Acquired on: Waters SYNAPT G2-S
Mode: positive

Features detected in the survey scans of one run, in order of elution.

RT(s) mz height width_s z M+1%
755 329.316 3.3e2 7 - -
755 625.367 3.1e2 2 - -
755 628.318 2.9e2 3 - -
755 771.510 6.3e2 2 - -
755 642.276 6.0e2 2 - -
755 901.537 4.4e2 4 - -
755 928.722 4.1e2 7 - -
755 580.529 2.3e2 2 - -
755 627.585 1.8e2 2 - -
756 767.657 6.2e2 14 - -
756 837.547 5.9e2 2 - -
756 790.548 3.8e2 14 - -
756 860.534 3.3e2 4 - -
756 531.407 3.0e2 4 - -
756 424.361 2.1e2 3 - -
756 932.535 4.5e2 7 - -
756 518.201 4.4e2 3 - -
756 599.502 3.3e2 4 - -
756 913.560 3.2e2 3 - -
756 124.965 2.8e2 3 - -
757 766.540 5.8e2 3 - -
757 499.355 5.6e2 12 - -
757 887.544 5.1e2 5 - -
757 365.276 5.0e2 18 - -
757 521.346 3.2e2 12 - -
757 369.125 2.7e2 3 - -
757 192.042 2.3e2 3 - -
757 393.311 2.0e2 4 - -
757 696.579 1.9e2 2 - -
757 524.356 5.9e2 3 - -
757 772.522 4.1e2 18 - -
757 363.289 3.7e2 3 - -
757 343.228 3.2e2 2 - -
757 468.377 3.1e2 3 - -
757 630.616 3.0e2 8 - -
757 567.232 2.5e2 3 - -
757 301.288 2.4e2 1 - -
757 183.194 2.1e2 4 - -
757 803.602 1.6e2 3 - -
757 934.541 3.9e2 4 - -
